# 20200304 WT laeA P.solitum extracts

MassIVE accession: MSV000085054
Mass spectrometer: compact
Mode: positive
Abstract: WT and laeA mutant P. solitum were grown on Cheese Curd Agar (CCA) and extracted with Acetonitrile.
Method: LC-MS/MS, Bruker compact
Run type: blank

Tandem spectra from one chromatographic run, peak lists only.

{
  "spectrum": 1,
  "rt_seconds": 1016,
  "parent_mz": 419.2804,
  "mz": [116.054, 119.084, 129.984, 168.997, 185.095, 292.116, 293.128, 334.213, 376.318, 417.196, 417.282, 419.276],
  "rel_int": [3, 11, 7, 3, 2, 3, 8, 3, 2, 2, 65, 100]
}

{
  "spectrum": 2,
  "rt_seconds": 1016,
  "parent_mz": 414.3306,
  "mz": [116.053, 119.085, 121.095, 129.987, 173.081, 193.005, 195.102, 261.203, 283.256, 284.276, 300.152, 301.096, 306.189, 312.288, 318.242, 329.205, 333.230, 345.256, 348.202, 350.216, 352.332, 371.169, 412.337, 412.384, 414.325],
  "rel_int": [3, 3, 3, 7, 3, 3, 3, 2, 3, 3, 2, 3, 3, 3, 3, 3, 3, 4, 3, 2, 2, 5, 2, 4, 100]
}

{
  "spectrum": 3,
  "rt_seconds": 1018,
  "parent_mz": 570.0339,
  "mz": [129.983, 158.960, 185.113, 209.139, 226.952, 265.996, 271.253, 272.177, 292.218, 318.244, 327.218, 371.218, 437.198, 460.253, 481.392, 483.251, 484.235, 487.271, 495.841, 499.413, 501.380, 518.360, 565.610, 567.310, 567.344, 568.384, 570.034],
  "rel_int": [6, 6, 5, 4, 5, 5, 4, 4, 4, 6, 4, 6, 10, 4, 4, 6, 4, 4, 4, 4, 4, 4, 4, 4, 7, 7, 100]
}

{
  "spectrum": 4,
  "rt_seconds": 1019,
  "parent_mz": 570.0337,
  "mz": [215.144, 226.963, 237.040, 265.969, 283.246, 329.032, 331.259, 335.095, 357.167, 359.220, 437.192, 437.225, 437.769, 463.010, 501.072, 503.234, 505.168, 515.318, 546.035, 567.168, 567.243, 567.311, 567.370, 568.182, 568.244, 568.288, 568.442, 570.042],
  "rel_int": [4, 4, 4, 9, 4, 4, 5, 4, 4, 4, 6, 5, 4, 5, 7, 5, 5, 4, 4, 6, 5, 5, 4, 5, 5, 4, 4, 100]
}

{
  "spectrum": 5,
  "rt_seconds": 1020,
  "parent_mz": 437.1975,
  "mz": [117.961, 129.983, 133.111, 145.100, 185.132, 189.078, 196.987, 207.027, 218.074, 232.097, 232.975, 234.265, 245.076, 254.287, 270.285, 285.083, 303.114, 315.045, 323.138, 324.125, 332.213, 339.125, 354.429, 390.317, 435.208, 435.278, 435.327, 437.196],
  "rel_int": [7, 9, 6, 7, 6, 6, 5, 6, 9, 7, 6, 7, 6, 6, 6, 10, 16, 7, 9, 6, 7, 5, 8, 5, 8, 8, 9, 100]
}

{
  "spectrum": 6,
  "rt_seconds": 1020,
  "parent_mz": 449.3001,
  "mz": [167.998, 447.269, 447.321],
  "rel_int": [58, 100, 72]
}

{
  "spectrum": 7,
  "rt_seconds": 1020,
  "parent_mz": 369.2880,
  "mz": [102.069, 116.102, 129.987, 130.068, 133.070, 144.144, 151.966, 153.122, 161.021, 170.148, 188.030, 193.044, 199.094, 208.126, 232.092, 232.972, 258.076, 259.039, 261.117, 269.042, 269.253, 283.261, 293.190, 323.176, 324.345, 325.347, 327.182, 330.977],
  "rel_int": [22, 25, 46, 20, 23, 35, 20, 20, 22, 21, 24, 20, 19, 19, 100, 20, 23, 26, 20, 19, 20, 84, 21, 21, 56, 28, 28, 27]
}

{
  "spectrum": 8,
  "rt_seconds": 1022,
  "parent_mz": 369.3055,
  "mz": [106.068, 111.080, 111.117, 126.097, 129.985, 130.157, 134.994, 136.120, 151.968, 158.092, 161.096, 188.982, 194.142, 216.949, 218.072, 232.102, 243.125, 259.046, 263.256, 269.254, 283.117, 283.256, 312.320, 321.165, 324.330, 325.163, 367.231, 367.321],
  "rel_int": [35, 33, 35, 42, 100, 35, 35, 32, 35, 30, 30, 30, 32, 39, 34, 43, 29, 33, 31, 34, 29, 99, 30, 32, 92, 37, 37, 29]
}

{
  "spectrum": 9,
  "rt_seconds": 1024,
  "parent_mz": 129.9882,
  "mz": [103.952, 118.967, 121.965, 128.133],
  "rel_int": [10, 4, 100, 7]
}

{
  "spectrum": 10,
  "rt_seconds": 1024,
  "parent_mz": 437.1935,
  "mz": [100.075, 109.098, 112.119, 129.986, 135.008, 170.965, 171.102, 189.080, 199.148, 210.100, 215.087, 224.080, 227.176, 232.089, 232.979, 261.183, 285.025, 299.082, 303.130, 329.195, 355.122, 371.162, 406.420, 407.202, 421.282, 434.752, 435.268, 437.195],
  "rel_int": [4, 5, 4, 18, 8, 5, 3, 4, 4, 4, 5, 4, 4, 13, 4, 6, 4, 4, 14, 6, 4, 7, 4, 4, 3, 3, 20, 100]
}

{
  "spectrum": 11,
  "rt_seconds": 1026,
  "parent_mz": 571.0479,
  "mz": [117.088, 129.988, 151.031, 232.089, 232.125, 274.175, 434.246, 437.195, 438.184, 498.433, 568.395, 568.472, 569.393, 569.448, 571.044],
  "rel_int": [7, 13, 8, 9, 7, 7, 9, 35, 9, 9, 8, 7, 21, 14, 100]
}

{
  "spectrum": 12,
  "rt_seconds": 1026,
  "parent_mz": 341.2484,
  "mz": [95.087, 96.087, 97.099, 98.104, 111.086, 129.991, 133.071, 134.999, 166.897, 171.169, 188.986, 200.209, 206.992, 232.091, 233.071, 339.113],
  "rel_int": [83, 40, 100, 51, 40, 58, 36, 52, 34, 36, 48, 47, 40, 56, 38, 51]
}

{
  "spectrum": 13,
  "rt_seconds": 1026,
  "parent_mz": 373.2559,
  "mz": [105.071, 129.987, 148.114, 191.031, 197.970, 224.149, 248.094, 255.238, 261.957, 283.267, 284.263, 288.119, 313.200, 331.215, 340.351, 371.151, 371.220, 371.263, 371.326, 373.254],
  "rel_int": [3, 21, 2, 2, 2, 2, 2, 4, 2, 26, 4, 3, 2, 3, 2, 2, 4, 5, 3, 100]
}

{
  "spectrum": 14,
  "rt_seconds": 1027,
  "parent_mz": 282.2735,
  "mz": [95.084, 96.088, 97.065, 97.099, 100.076, 101.081, 105.072, 107.085, 108.089, 109.100, 110.109, 111.085, 111.121, 112.089, 114.091, 116.106, 119.084, 121.100, 123.112, 125.100, 128.107, 133.108, 134.095, 135.118, 139.107, 149.133, 164.147, 240.268],
  "rel_int": [94, 23, 73, 67, 100, 13, 17, 90, 18, 90, 15, 41, 32, 14, 39, 9, 24, 57, 12, 12, 9, 19, 26, 41, 9, 15, 9, 33]
}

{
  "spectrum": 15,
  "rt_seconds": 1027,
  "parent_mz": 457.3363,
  "mz": [144.984, 167.123, 184.989, 188.128, 196.973, 200.203, 201.202, 219.172, 227.204, 237.995, 256.253, 257.133, 259.064, 275.139, 283.251, 300.244, 302.256, 313.209, 320.260, 330.099, 331.105, 347.104, 375.266, 380.367, 411.299, 455.231, 455.302, 455.364],
  "rel_int": [15, 15, 34, 16, 16, 34, 15, 17, 39, 22, 18, 17, 25, 17, 16, 20, 16, 16, 100, 23, 18, 23, 16, 18, 24, 21, 23, 28]
}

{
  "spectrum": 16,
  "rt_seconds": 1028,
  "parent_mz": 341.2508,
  "mz": [98.105, 107.069, 107.088, 109.104, 122.102, 125.119, 126.978, 128.107, 129.980, 135.110, 136.013, 142.938, 146.063, 152.148, 154.969, 156.146, 160.119, 162.032, 165.027, 184.208, 197.105, 208.001, 213.107, 224.199, 232.085, 232.976, 339.122, 339.281],
  "rel_int": [58, 41, 40, 35, 32, 35, 29, 35, 39, 30, 31, 29, 35, 36, 32, 32, 38, 39, 32, 39, 40, 52, 40, 32, 47, 56, 100, 36]
}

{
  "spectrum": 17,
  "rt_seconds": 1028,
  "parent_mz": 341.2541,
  "mz": [96.092, 97.065, 97.099, 98.108, 102.087, 109.099, 114.101, 120.990, 129.088, 130.000, 135.007, 142.118, 142.941, 155.143, 157.033, 161.053, 166.055, 180.997, 189.089, 196.988, 198.175, 208.065, 211.001, 217.099, 232.094, 255.215, 305.219, 339.292],
  "rel_int": [41, 41, 42, 75, 54, 36, 100, 40, 39, 37, 69, 39, 59, 49, 49, 38, 39, 45, 61, 39, 40, 48, 50, 38, 52, 50, 41, 55]
}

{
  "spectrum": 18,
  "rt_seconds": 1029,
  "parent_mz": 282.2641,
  "mz": [95.087, 96.089, 97.065, 97.100, 98.067, 98.098, 100.075, 100.112, 101.075, 102.093, 105.068, 107.085, 107.969, 109.100, 110.100, 111.080, 111.118, 114.092, 119.086, 121.108, 125.097, 128.108, 129.987, 134.097, 135.118, 139.111, 182.184, 240.260],
  "rel_int": [100, 14, 59, 84, 8, 13, 55, 11, 10, 12, 10, 59, 8, 36, 8, 54, 27, 30, 10, 17, 17, 8, 12, 14, 30, 21, 11, 18]
}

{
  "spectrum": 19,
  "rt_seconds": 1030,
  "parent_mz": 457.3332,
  "mz": [118.969, 129.990, 134.992, 135.013, 139.091, 141.097, 169.104, 174.125, 175.032, 200.204, 215.085, 219.178, 227.202, 256.261, 313.163, 315.114, 320.249, 321.253, 323.111, 329.091, 331.119, 371.158, 413.248, 455.211, 455.329, 455.437],
  "rel_int": [14, 41, 17, 17, 13, 14, 16, 13, 15, 20, 13, 23, 18, 27, 14, 25, 100, 36, 14, 21, 20, 16, 16, 21, 81, 17]
}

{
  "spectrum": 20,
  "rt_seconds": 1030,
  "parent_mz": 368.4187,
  "mz": [96.089, 102.102, 123.079, 133.063, 135.004, 163.036, 164.926, 187.001, 199.047, 212.141, 213.155, 231.066, 232.092, 232.979, 252.246, 261.130, 269.176, 282.312, 283.264, 284.300, 285.302, 312.305, 324.329, 325.338, 333.241, 339.127, 366.217, 368.424],
  "rel_int": [1, 1, 1, 3, 3, 2, 1, 2, 2, 2, 2, 1, 6, 2, 2, 2, 1, 2, 3, 5, 3, 1, 9, 2, 2, 2, 1, 100]
}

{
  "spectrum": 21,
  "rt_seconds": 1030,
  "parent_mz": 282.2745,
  "mz": [95.085, 97.066, 97.101, 98.964, 100.075, 100.112, 105.068, 107.085, 108.087, 109.063, 109.101, 110.101, 111.077, 111.114, 114.096, 114.127, 119.092, 121.100, 123.118, 125.094, 128.103, 134.093, 135.114, 138.124, 192.877, 200.210, 240.266, 242.246],
  "rel_int": [74, 100, 90, 10, 69, 13, 23, 45, 16, 13, 42, 17, 32, 18, 33, 16, 13, 35, 9, 27, 10, 27, 16, 12, 9, 10, 39, 10]
}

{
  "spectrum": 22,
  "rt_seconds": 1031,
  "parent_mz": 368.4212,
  "mz": [100.070, 109.106, 123.123, 135.084, 162.981, 176.044, 179.967, 190.967, 194.112, 205.071, 213.174, 217.148, 232.086, 232.109, 232.974, 233.097, 235.213, 239.015, 281.246, 283.266, 324.323, 325.349, 325.399, 338.359, 354.342, 366.266, 366.407, 368.424],
  "rel_int": [2, 2, 2, 2, 2, 2, 2, 2, 3, 2, 2, 2, 6, 3, 3, 2, 2, 2, 2, 4, 17, 2, 2, 2, 2, 3, 3, 100]
}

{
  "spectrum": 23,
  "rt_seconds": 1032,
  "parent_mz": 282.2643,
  "mz": [95.085, 96.084, 97.064, 97.101, 100.074, 101.079, 102.090, 107.085, 109.103, 111.082, 111.117, 112.084, 114.091, 114.127, 121.099, 125.098, 126.089, 128.108, 134.096, 135.115, 139.115, 142.131, 142.175, 149.126, 167.164, 199.240, 240.269, 242.259],
  "rel_int": [100, 12, 36, 42, 71, 7, 11, 47, 24, 29, 12, 9, 35, 12, 29, 13, 8, 8, 12, 26, 17, 9, 8, 9, 8, 9, 9, 8]
}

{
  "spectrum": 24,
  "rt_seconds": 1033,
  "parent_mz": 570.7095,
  "mz": [157.096, 189.047, 229.208, 247.825, 282.979, 284.260, 317.224, 339.007, 345.025, 353.216, 362.940, 368.095, 384.135, 419.046, 437.211, 438.221, 490.944, 540.445, 568.477, 568.553, 568.596, 568.849, 569.023, 570.711],
  "rel_int": [7, 6, 5, 6, 8, 7, 6, 7, 6, 5, 5, 5, 6, 6, 13, 8, 6, 7, 17, 7, 6, 7, 6, 100]
}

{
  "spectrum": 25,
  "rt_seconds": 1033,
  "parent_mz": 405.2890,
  "mz": [111.041, 112.048, 119.087, 120.094, 127.034, 132.987, 135.002, 142.059, 170.984, 184.978, 196.110, 197.109, 199.094, 204.061, 212.109, 232.097, 233.097, 293.131, 294.135, 318.238, 319.241, 320.262, 333.126, 336.247, 361.307, 386.379, 390.215, 403.232],
  "rel_int": [19, 18, 23, 8, 9, 7, 30, 13, 8, 8, 100, 9, 13, 9, 8, 7, 16, 48, 9, 10, 7, 7, 8, 8, 7, 7, 16, 10]
}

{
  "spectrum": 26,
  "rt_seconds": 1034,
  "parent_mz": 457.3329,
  "mz": [116.049, 129.981, 145.061, 161.011, 177.013, 177.047, 183.097, 185.009, 240.978, 263.084, 272.204, 301.147, 313.164, 319.231, 320.249, 321.263, 323.120, 331.125, 340.120, 352.257, 372.179, 387.277, 389.009, 426.316, 441.446, 455.260, 455.346, 455.476],
  "rel_int": [14, 17, 14, 12, 21, 12, 13, 14, 16, 14, 14, 13, 17, 20, 100, 18, 14, 32, 12, 14, 13, 13, 12, 14, 12, 17, 71, 12]
}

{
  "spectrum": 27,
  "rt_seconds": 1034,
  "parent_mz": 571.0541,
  "mz": [117.093, 226.947, 265.959, 300.968, 301.044, 323.141, 332.054, 343.980, 366.921, 418.333, 437.194, 437.231, 438.198, 439.307, 503.339, 505.005, 568.457, 568.587, 568.618, 568.877, 569.041, 569.240, 569.343, 569.391, 569.459, 569.538],
  "rel_int": [42, 29, 76, 34, 26, 28, 37, 30, 26, 30, 67, 57, 35, 31, 46, 30, 25, 37, 36, 42, 25, 29, 61, 100, 68, 36]
}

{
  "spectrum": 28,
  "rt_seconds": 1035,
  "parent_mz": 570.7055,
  "mz": [158.094, 176.131, 177.034, 204.023, 226.947, 228.812, 232.085, 243.932, 249.193, 265.966, 270.985, 291.221, 298.965, 310.018, 330.252, 347.013, 355.043, 374.265, 403.089, 435.940, 437.174, 437.218, 438.326, 486.409, 541.444, 547.073, 568.470, 568.564],
  "rel_int": [45, 44, 42, 39, 82, 57, 50, 44, 39, 67, 39, 46, 46, 56, 43, 39, 42, 60, 41, 40, 83, 48, 44, 42, 43, 41, 100, 68]
}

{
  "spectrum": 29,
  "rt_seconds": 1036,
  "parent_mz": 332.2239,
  "mz": [97.066, 104.063, 109.072, 117.051, 119.086, 120.085, 120.959, 129.988, 134.100, 135.097, 145.105, 173.082, 194.113, 212.240, 222.126, 223.137, 238.154, 238.182, 239.162, 240.267, 240.303, 241.277, 247.050, 270.070, 330.337],
  "rel_int": [7, 6, 7, 6, 100, 24, 6, 51, 24, 6, 8, 6, 7, 10, 8, 14, 12, 8, 10, 42, 6, 13, 6, 6, 12]
}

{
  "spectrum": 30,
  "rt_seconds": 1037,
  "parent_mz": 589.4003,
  "mz": [115.075, 129.987, 158.964, 197.991, 226.950, 232.100, 238.957, 290.211, 318.237, 320.255, 321.166, 374.185, 376.216, 420.165, 422.176, 437.209, 445.325, 455.283, 536.774, 550.458, 586.390, 586.445, 586.689, 587.428, 587.469, 587.542],
  "rel_int": [22, 63, 43, 22, 100, 27, 20, 19, 66, 54, 26, 27, 30, 48, 23, 21, 22, 21, 19, 21, 21, 23, 26, 21, 25, 19]
}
